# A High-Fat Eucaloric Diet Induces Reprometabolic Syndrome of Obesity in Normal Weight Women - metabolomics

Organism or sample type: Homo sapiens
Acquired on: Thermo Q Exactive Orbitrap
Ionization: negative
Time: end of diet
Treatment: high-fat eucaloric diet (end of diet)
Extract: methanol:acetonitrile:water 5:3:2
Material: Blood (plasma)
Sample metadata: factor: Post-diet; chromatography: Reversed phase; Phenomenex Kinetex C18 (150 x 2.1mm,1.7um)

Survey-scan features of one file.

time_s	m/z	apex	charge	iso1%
35	142.025	8.2e4	-	-
35	157.036	8.1e4	-	-
35	198.934	8.0e4	-	-
35	150.030	7.3e4	-	-
35	84.019	7.0e4	-	-
35	163.839	4.3e5	-	-
35	154.868	4.1e5	-	-
35	165.837	3.9e5	-	-
35	204.994	3.4e5	-	-
35	91.002	3.1e5	-	-
35	156.865	2.6e5	-	-
35	176.836	2.6e5	-	-
35	724.975	2.4e5	-	-
35	156.924	2.0e5	-	-
35	181.000	1.9e5	-	-
35	125.000	1.8e5	-	-
35	151.873	1.8e5	-	-
35	463.954	1.6e5	-	-
35	760.952	1.5e5	-	-
35	140.009	1.2e5	-	-
35	379.024	1.2e5	-	-
35	726.973	1.1e5	-	-
35	122.974	1.0e5	-	-
35	762.949	8.1e4	-	-
35	441.925	5.7e4	-	-
35	199.010	4.7e5	-	-
35	136.050	4.2e5	-	-
35	137.873	4.1e5	-	-
35	439.928	3.9e5	-	-
35	157.862	3.8e5	-	-
35	69.008	3.8e5	-	-
35	87.019	3.6e5	-	-
35	125.034	3.4e5	-	-
35	112.998	3.3e5	-	-
35	130.050	3.3e5	-	-
35	124.014	2.7e5	-	-
35	549.998	2.3e5	-	-
35	114.018	2.1e5	-	-
35	139.870	2.0e5	-	-
35	403.950	1.7e5	-	-
35	129.029	1.7e5	-	-
35	152.936	1.7e5	-	-
35	176.980	1.6e5	-	-
35	688.998	1.6e5	1	60
35	437.918	1.6e5	-	-
35	167.834	1.4e5	-	-
35	96.019	1.4e5	-	-
35	710.980	1.2e5	-	-
35	169.863	1.2e5	-	-
35	154.933	1.1e5	-	-
35	439.914	1.1e5	-	-
35	224.042	1.1e5	-	-
35	155.045	1.0e5	-	-
35	139.050	8.7e4	-	-
35	184.943	8.1e4	-	-
35	121.013	7.7e4	-	-
35	126.018	6.7e4	-	-
35	173.081	6.7e4	-	-
35	152.883	6.2e4	-	-
35	255.233	5.7e4	-	-
35	693.004	5.2e4	-	-
35	118.013	4.1e4	-	-
36	132.899	4.8e5	-	-
36	106.040	4.7e5	-	-
36	157.061	4.4e5	-	-
36	137.891	3.4e5	-	-
36	187.009	3.4e5	-	-
36	226.976	3.1e5	-	-
36	105.018	2.9e5	-	-
36	98.965	2.7e5	-	-
36	107.024	2.7e5	-	-
36	165.004	2.6e5	-	-
36	127.000	2.4e5	-	-
36	108.019	2.3e5	-	-
36	264.998	2.2e5	-	-
36	146.982	2.2e5	-	-
36	234.976	2.1e5	-	-
36	99.924	2.0e5	-	-
36	72.008	1.9e5	-	-
36	139.001	1.6e5	-	-
36	217.003	1.5e5	-	-
36	112.014	1.4e5	-	-
36	90.018	1.4e5	-	-
36	172.946	1.3e5	-	-
36	343.047	1.2e5	-	-
36	138.030	1.2e5	-	-
36	121.039	1.1e5	-	-
36	171.027	1.0e5	-	-
36	264.989	1.0e5	-	-
36	127.014	9.6e4	-	-
36	142.050	9.5e4	-	-
36	443.921	9.0e4	-	-
36	213.879	8.3e4	-	-
36	171.051	7.8e4	-	-
36	169.061	7.6e4	-	-
36	119.024	6.9e4	-	-
36	65.997	6.3e4	-	-
36	138.066	5.4e4	-	-
36	120.019	5.1e4	-	-
36	126.055	4.8e4	-	-
